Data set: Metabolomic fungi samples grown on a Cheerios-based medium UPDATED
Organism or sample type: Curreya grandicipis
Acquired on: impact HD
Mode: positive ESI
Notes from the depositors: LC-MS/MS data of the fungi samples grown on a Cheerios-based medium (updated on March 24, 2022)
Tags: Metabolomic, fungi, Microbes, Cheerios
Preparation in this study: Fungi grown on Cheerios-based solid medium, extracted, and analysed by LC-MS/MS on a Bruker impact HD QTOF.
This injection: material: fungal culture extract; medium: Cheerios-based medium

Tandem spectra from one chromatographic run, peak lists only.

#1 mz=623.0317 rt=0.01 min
**Dominant (over 70%)** 540.0056	623.0318
**Major (30 to 70%)** 477.9882	558.0150
**Minor (10 to 30%)** 331.9527	351.9588	393.9699	413.9758	415.9735	455.9875	475.9918	541.0058
**Trace (up to 10%)** 269.9364	289.9425	290.9269	333.9507	373.9630	457.9840

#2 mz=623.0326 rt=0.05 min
**Dominant (over 70%)** 540.0061	623.0316
**Minor (10 to 30%)** 393.9703	413.9775	415.9728	455.9874	475.9942	477.9911	558.0165
**Trace (up to 10%)** 289.9427	331.9520	351.9610	353.9561	541.0105

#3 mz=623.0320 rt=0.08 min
**Dominant (over 70%)** 540.0055	623.0319
**Major (30 to 70%)** 477.9882
**Minor (10 to 30%)** 393.9704	413.9788	455.9901	475.9939	558.0167
**Trace (up to 10%)** 329.9569	331.9515	333.9491	349.9657	351.9585	395.9663	415.9719	457.9813	541.0148

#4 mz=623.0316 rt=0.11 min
**Dominant (over 70%)** 540.0054	623.0328
**Major (30 to 70%)** 477.9890	558.0159
**Minor (10 to 30%)** 393.9703	413.9749	415.9730	455.9859	475.9961
**Trace (up to 10%)** 289.9432	291.9409	331.9525	351.9586	353.9529	373.9662	457.9792	541.0087	559.0204

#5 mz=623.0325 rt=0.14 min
**Dominant (over 70%)** 540.0066	623.0325
**Major (30 to 70%)** 477.9893	558.0157
**Minor (10 to 30%)** 393.9698	413.9765	455.9856	475.9948	541.0087
**Trace (up to 10%)** 289.9408	311.9460	331.9557	351.9609	353.9557	415.9711	457.9834	478.9869	559.0196

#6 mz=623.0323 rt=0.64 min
**Dominant (over 70%)** 540.0051	623.0324
**Major (30 to 70%)** 477.9878
**Minor (10 to 30%)** 393.9695	413.9775	415.9711	455.9877	475.9945	541.0073	558.0166
**Trace (up to 10%)** 329.9567	331.9543	333.9491	351.9591	457.9856	559.0170

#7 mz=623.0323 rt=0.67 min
**Dominant (over 70%)** 540.0054	623.0325
**Major (30 to 70%)** 477.9878
**Minor (10 to 30%)** 393.9702	415.9724	455.9866	475.9945	541.0103	558.0154
**Trace (up to 10%)** 289.9448	331.9566	333.9509	351.9596	353.9546	395.9651	413.9761	457.9832	478.9838

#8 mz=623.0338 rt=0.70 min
**Dominant (over 70%)** 540.0052	623.0319
**Major (30 to 70%)** 477.9903
**Minor (10 to 30%)** 393.9696	413.9763	455.9857	475.9922	541.0080	558.0167
**Trace (up to 10%)** 289.9425	331.9531	333.9499	351.9596	353.9543	373.9644	395.9683	415.9740	478.9943

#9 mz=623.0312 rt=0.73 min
**Dominant (over 70%)** 540.0057	623.0323
**Minor (10 to 30%)** 393.9695	455.9869	475.9958	477.9882	558.0165
**Trace (up to 10%)** 289.9411	331.9538	333.9488	351.9590	353.9587	413.9766	415.9702	457.9778	541.0095	559.0216

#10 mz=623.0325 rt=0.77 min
**Dominant (over 70%)** 540.0063	623.0319
**Major (30 to 70%)** 477.9894	558.0170
**Minor (10 to 30%)** 393.9702	413.9760	415.9720	455.9877	475.9940	541.0097
**Trace (up to 10%)** 289.9419	331.9536	351.9607	353.9529	457.9856	478.9879

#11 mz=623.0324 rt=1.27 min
**Dominant (over 70%)** 540.0049	623.0323
**Major (30 to 70%)** 477.9887
**Minor (10 to 30%)** 393.9716	415.9722	455.9870	475.9939	558.0156
**Trace (up to 10%)** 289.9421	331.9515	351.9615	353.9555	413.9767	457.9861	478.9892	541.0107

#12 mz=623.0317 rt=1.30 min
**Dominant (over 70%)** 540.0055	623.0317
**Major (30 to 70%)** 477.9883
**Minor (10 to 30%)** 393.9687	413.9752	415.9715	455.9882	475.9922	558.0162
**Trace (up to 10%)** 289.9424	291.9416	331.9533	351.9626	395.9675	457.9837	541.0089	559.0145

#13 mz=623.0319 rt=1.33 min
**Dominant (over 70%)** 540.0056	623.0325
**Minor (10 to 30%)** 393.9718	415.9718	455.9878	475.9922	477.9905	558.0170
**Trace (up to 10%)** 287.9476	289.9409	331.9505	351.9576	353.9523	413.9775	457.9817	541.0068	559.0201

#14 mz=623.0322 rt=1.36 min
**Dominant (over 70%)** 540.0071	623.0322
**Major (30 to 70%)** 477.9877
**Minor (10 to 30%)** 393.9714	413.9747	415.9754	455.9862	475.9923	541.0075	558.0160
**Trace (up to 10%)** 269.9358	287.9485	289.9456	292.9264	331.9525	351.9583	457.9821

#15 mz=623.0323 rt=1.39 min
**Dominant (over 70%)** 540.0052	623.0316
**Major (30 to 70%)** 477.9896	558.0168
**Minor (10 to 30%)** 393.9704	413.9764	415.9710	455.9884	475.9923
**Trace (up to 10%)** 289.9427	331.9545	349.9641	351.9601	353.9534	391.9751	478.9883	494.0033	541.0070

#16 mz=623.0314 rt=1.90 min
**Dominant (over 70%)** 540.0067	623.0314
**Major (30 to 70%)** 477.9893
**Minor (10 to 30%)** 331.9539	393.9693	413.9770	415.9717	455.9876	475.9943	558.0157
**Trace (up to 10%)** 287.9462	289.9434	351.9608	457.9800	541.0082	559.0203

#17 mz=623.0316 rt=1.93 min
**Dominant (over 70%)** 540.0053	623.0323
**Major (30 to 70%)** 477.9883
**Minor (10 to 30%)** 393.9705	413.9777	415.9712	455.9846	475.9917	558.0172
**Trace (up to 10%)** 269.9378	274.9343	289.9444	331.9526	351.9588	457.9827	541.0075

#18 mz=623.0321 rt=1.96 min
**Dominant (over 70%)** 540.0070	623.0324
**Major (30 to 70%)** 477.9895	558.0171
**Minor (10 to 30%)** 393.9709	415.9713	455.9903	475.9942	541.0100
**Trace (up to 10%)** 289.9424	291.9407	329.9584	331.9531	351.9620	413.9771	457.9859

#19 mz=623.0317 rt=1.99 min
**Dominant (over 70%)** 540.0058	623.0322
**Major (30 to 70%)** 477.9900
**Minor (10 to 30%)** 393.9701	413.9789	415.9715	455.9888	475.9941	558.0166
**Trace (up to 10%)** 269.9377	289.9457	331.9514	351.9594	353.9548	395.9687	457.9847	478.9945	541.0090

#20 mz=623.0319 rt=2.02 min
**Dominant (over 70%)** 540.0056	623.0327
**Minor (10 to 30%)** 393.9705	415.9727	455.9889	475.9951	477.9893	558.0156
**Trace (up to 10%)** 125.9918	289.9438	331.9508	351.9619	353.9547	413.9767	457.9837	478.9871	541.0067

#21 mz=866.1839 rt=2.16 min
**Dominant (over 70%)** 245.1647
**Major (30 to 70%)** 217.1696
**Minor (10 to 30%)** 246.1671
**Trace (up to 10%)** 218.1727	622.0314

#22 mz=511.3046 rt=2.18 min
**Dominant (over 70%)** 267.1463
**Minor (10 to 30%)** 217.1686	245.1641	268.1515
**Trace (up to 10%)** 209.0791	218.1726	265.1052	269.1457	285.1563

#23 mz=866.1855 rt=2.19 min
**Dominant (over 70%)** 245.1646
**Minor (10 to 30%)** 217.1697	246.1671
**Trace (up to 10%)** 218.1738	622.0306

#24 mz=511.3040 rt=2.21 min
**Dominant (over 70%)** 267.1469
**Minor (10 to 30%)** 217.1710	245.1640	268.1500
**Trace (up to 10%)** 218.1741	285.1552

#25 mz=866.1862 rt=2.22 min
**Dominant (over 70%)** 245.1650
**Minor (10 to 30%)** 217.1696	246.1682
**Trace (up to 10%)** 218.1754	622.0272

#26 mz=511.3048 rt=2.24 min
**Dominant (over 70%)** 267.1469
**Minor (10 to 30%)** 217.1696	245.1642	268.1513
**Trace (up to 10%)** 285.1560

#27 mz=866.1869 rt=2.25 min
**Dominant (over 70%)** 245.1649
**Major (30 to 70%)** 217.1700
**Minor (10 to 30%)** 246.1680
**Trace (up to 10%)** 218.1734	622.0296

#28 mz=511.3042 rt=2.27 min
**Dominant (over 70%)** 267.1465
**Minor (10 to 30%)** 217.1694	245.1640	268.1502
**Trace (up to 10%)** 285.1598

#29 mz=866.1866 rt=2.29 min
**Dominant (over 70%)** 245.1641
**Major (30 to 70%)** 217.1697
**Minor (10 to 30%)** 246.1675
**Trace (up to 10%)** 218.1733	622.0305

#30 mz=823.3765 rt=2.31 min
**Dominant (over 70%)** 579.2195
**Major (30 to 70%)** 245.1644	335.0612	580.2217	581.2180
**Minor (10 to 30%)** 227.1543	243.1497	336.0629	337.0588	353.0709	543.2422	594.2993
**Trace (up to 10%)** 217.1702	246.1671	333.0682	577.2241	582.2200	593.3015

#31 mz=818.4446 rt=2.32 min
**Dominant (over 70%)** 592.2983
**Major (30 to 70%)** 335.0603	574.2887	579.2180	593.3000
**Minor (10 to 30%)** 245.1652	348.1413	575.2889	576.2887	594.2991
**Trace (up to 10%)** 227.1540	330.1294	333.0630	353.0749	366.1498	547.3102	548.3152	577.2232

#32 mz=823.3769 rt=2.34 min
**Dominant (over 70%)** 335.0613	579.2173
**Major (30 to 70%)** 245.1658	337.0603	580.2225	581.2216
**Minor (10 to 30%)** 217.1712	227.1539	243.1474	246.1657	317.0504	336.0615	353.0695	543.2468	582.2207	593.2975	594.2970
**Trace (up to 10%)** 338.0593

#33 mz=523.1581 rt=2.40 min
**Dominant (over 70%)** 273.0735
**Minor (10 to 30%)** 267.1203	274.0743	279.0912
**Trace (up to 10%)** 181.0857	204.0510	209.0810	217.1697	225.1092	237.1081	245.1645	253.1424	275.0835	280.0907	321.1321	323.1406	337.1109

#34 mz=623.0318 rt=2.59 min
**Dominant (over 70%)** 540.0052	623.0316
**Minor (10 to 30%)** 393.9706	415.9721	455.9871	475.9933	477.9892	558.0174
**Trace (up to 10%)** 125.9911	287.9436	289.9431	331.9524	351.9592	413.9764	478.9881	541.0112

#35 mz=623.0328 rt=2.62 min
**Dominant (over 70%)** 540.0066	623.0319
**Minor (10 to 30%)** 393.9698	415.9726	455.9854	475.9925	477.9893	558.0162
**Trace (up to 10%)** 289.9449	331.9535	351.9601	413.9742	457.9838	478.9865	541.0103

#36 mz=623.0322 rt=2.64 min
**Dominant (over 70%)** 540.0067	623.0322
**Minor (10 to 30%)** 393.9708	413.9763	455.9890	475.9927	477.9902	558.0165
**Trace (up to 10%)** 289.9425	331.9545	351.9630	352.9429	353.9564	415.9771	457.9833	478.9874	541.0111

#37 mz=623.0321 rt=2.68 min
**Dominant (over 70%)** 540.0060	623.0322
**Major (30 to 70%)** 477.9897
**Minor (10 to 30%)** 393.9718	415.9740	455.9868	475.9943	558.0165
**Trace (up to 10%)** 289.9391	331.9550	351.9594	413.9760	478.9918	541.0057

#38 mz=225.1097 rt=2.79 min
**Dominant (over 70%)** 164.0701
**Minor (10 to 30%)** 132.0431	137.0575	165.0729	192.0654
**Trace (up to 10%)** 93.0554	104.0484	109.0649	121.0554	123.0805	134.0613	136.0760	147.0441	149.0466	166.0853

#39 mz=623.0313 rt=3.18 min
**Dominant (over 70%)** 540.0078	623.0315
**Major (30 to 70%)** 477.9908
**Minor (10 to 30%)** 393.9693	455.9872	475.9923	558.0187
**Trace (up to 10%)** 287.9423	289.9401	329.9583	331.9547	351.9615	373.9630	413.9776	415.9731	457.9897	478.9896	541.0076

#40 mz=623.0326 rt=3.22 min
**Dominant (over 70%)** 540.0067	623.0314
**Major (30 to 70%)** 477.9882	558.0167
**Minor (10 to 30%)** 275.0551	393.9697	413.9762	415.9738	455.9880	475.9930
**Trace (up to 10%)** 269.9384	276.0566	289.9444	331.9530	351.9610	353.9581	395.9673	541.0098

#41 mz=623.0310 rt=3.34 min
**Dominant (over 70%)** 540.0060	623.0328
**Major (30 to 70%)** 477.9880
**Minor (10 to 30%)** 393.9711	413.9745	415.9734	455.9866	475.9938	558.0176
**Trace (up to 10%)** 289.9436	331.9535	351.9616	373.9609	457.9833	541.0092

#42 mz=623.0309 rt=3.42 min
**Dominant (over 70%)** 540.0061	623.0325
**Minor (10 to 30%)** 393.9697	413.9770	415.9727	455.9873	475.9929	477.9908	541.0094	558.0156
**Trace (up to 10%)** 287.9474	289.9433	331.9561	351.9610	373.9625

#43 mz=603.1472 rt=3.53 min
**Dominant (over 70%)** 313.0688
**Major (30 to 70%)** 541.1057	587.1135
**Minor (10 to 30%)** 181.0846	197.0764	209.0760	273.0770	314.0750	323.1445	363.0169	513.1101	542.1139	569.1033	570.1053	588.1097
**Trace (up to 10%)** 123.0403	193.0852	295.0607

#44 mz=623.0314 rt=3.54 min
**Dominant (over 70%)** 540.0054	623.0307
**Major (30 to 70%)** 477.9883
**Minor (10 to 30%)** 393.9677	415.9720	455.9881	475.9931	541.0078	558.0146
**Trace (up to 10%)** 134.0950	289.9414	290.9301	331.9555	333.9504	351.9576	413.9813	457.9800

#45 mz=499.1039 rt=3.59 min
**Dominant (over 70%)** 431.0565
**Major (30 to 70%)** 403.0611	419.0570	421.0534	433.0540
**Minor (10 to 30%)** 165.0545	267.0088	269.0063	322.1087	405.0578	420.0603	432.0598	434.0573
**Trace (up to 10%)** 280.0966	391.0585	404.0645	451.0809	453.0811

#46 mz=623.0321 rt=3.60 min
**Dominant (over 70%)** 540.0067	623.0327
**Major (30 to 70%)** 477.9905	558.0170
**Minor (10 to 30%)** 331.9548	393.9696	415.9713	455.9885	475.9955
**Trace (up to 10%)** 269.9367	289.9427	309.9531	351.9610	413.9750	457.9785	478.9889	541.0112	559.0182

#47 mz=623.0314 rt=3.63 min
**Dominant (over 70%)** 623.0323
**Major (30 to 70%)** 540.0062
**Minor (10 to 30%)** 331.9537	393.9712	455.9881	475.9929	477.9899	558.0170
**Trace (up to 10%)** 269.9365	289.9438	305.0643	333.9514	351.9608	413.9799	415.9743	457.9810	478.9912	541.0110

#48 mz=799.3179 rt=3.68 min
**Dominant (over 70%)** 307.0811	327.1960
**Major (30 to 70%)** 261.0765	391.2114	397.2022	433.2215
**Minor (10 to 30%)** 151.0383	243.0652	289.0716	308.0851	328.1979	355.1900	373.2024	398.2050	415.2124	434.2264	451.2317	493.2440

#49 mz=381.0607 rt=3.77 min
**Dominant (over 70%)** 335.0552	353.0664
**Major (30 to 70%)** 311.0558
**Minor (10 to 30%)** 325.0711	336.0585	354.0692	363.0518	381.0616
**Trace (up to 10%)** 267.0652	279.0654	283.0611	293.0443	297.0777	307.0609	309.0764	312.0591	337.0600	364.0552

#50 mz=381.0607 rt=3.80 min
**Dominant (over 70%)** 335.0561	353.0677
**Major (30 to 70%)** 311.0558
**Minor (10 to 30%)** 267.0662	293.0426	307.0613	325.0691	336.0608	354.0717	363.0497	381.0598
**Trace (up to 10%)** 123.0412	262.1454	265.0515	279.0616	283.0630	308.0620	312.0581

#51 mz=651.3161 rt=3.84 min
**Dominant (over 70%)** 247.1329
**Major (30 to 70%)** 265.1435
**Minor (10 to 30%)** 217.1223	229.1224	248.1363	369.1700
**Trace (up to 10%)** 105.0332	145.1007	163.0748	173.1320	185.1317	187.0749	201.1273	203.1427	218.1252	235.1328	266.1465	370.1736

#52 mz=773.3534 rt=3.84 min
**Dominant (over 70%)** 247.1328
**Major (30 to 70%)** 217.1220	265.1434	369.1701
**Minor (10 to 30%)** 163.0749	229.1222	235.1329	248.1364	370.1735
**Trace (up to 10%)** 119.0849	145.1006	185.1320	187.0746	201.1271	203.1428	218.1253	230.1263	266.1474

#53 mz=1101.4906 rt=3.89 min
**Dominant (over 70%)** 385.2016
**Major (30 to 70%)** 449.2160	455.2063	473.2183	491.2271	509.2386
**Minor (10 to 30%)** 283.1698	325.1794	353.1733	386.2061	403.2112	413.1927	415.1782	431.2076	456.2099	474.2219	492.2313	551.2484

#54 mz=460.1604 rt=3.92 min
**Dominant (over 70%)** 260.0919
**Major (30 to 70%)** 232.0965
**Minor (10 to 30%)** 261.0958	278.1035
**Trace (up to 10%)** 133.1008	164.0707	165.0543	191.0325	192.0653	204.0649	204.1007	233.0994	279.1066	458.2147

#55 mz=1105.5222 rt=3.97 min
**Dominant (over 70%)** 457.2240	475.2326
**Minor (10 to 30%)** 327.1972	355.1902	439.2096	458.2269	476.2343	493.2434
**Trace (up to 10%)** 123.0414	299.1999	309.1861	417.2292	421.1971	440.2128	459.2296	535.2557	551.2616	575.2471

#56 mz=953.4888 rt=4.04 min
**Dominant (over 70%)** 417.2268
**Major (30 to 70%)** 313.1808	357.2060
**Minor (10 to 30%)** 271.1331	329.2114	418.2298	477.2481
**Trace (up to 10%)** 314.1827	315.1594	315.1933	330.2138	339.1979	355.1930	358.2096	373.1996	399.2180	419.2304	478.2541

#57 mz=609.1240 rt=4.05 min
**Dominant (over 70%)** 193.0493	335.0560
**Major (30 to 70%)** 309.0765	353.0647	455.1142	555.0931
**Minor (10 to 30%)** 247.0235	265.0331	327.0879	336.0573	441.0981	456.1162	481.0914	483.1068	493.0916	509.0849	511.1005	556.0973

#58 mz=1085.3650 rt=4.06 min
**Dominant (over 70%)** 399.2179	417.2265
**Major (30 to 70%)** 193.0495	555.0945	591.1122
**Minor (10 to 30%)** 265.0356	299.1959	317.2128	327.1974	335.0531	381.2047	400.2217	418.2323	435.2391	556.1006	573.1016	592.1208	739.4263

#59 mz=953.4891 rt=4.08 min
**Dominant (over 70%)** 399.2167	417.2273
**Minor (10 to 30%)** 299.2004	317.2110	381.2057	400.2200	418.2306	435.2380
**Trace (up to 10%)** 197.1324	239.1424	309.1859	327.1956	339.1944	353.2116	363.1957	382.2099	436.2421	477.2480

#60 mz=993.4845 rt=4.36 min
**Dominant (over 70%)** 385.2006	431.2067	443.2432	449.2183	491.2278
**Major (30 to 70%)** 411.2167	413.1969	455.2062
**Minor (10 to 30%)** 283.1692	386.2056	393.2080	432.2102	444.2478	450.2208	473.2163	492.2314	509.2386	551.2500
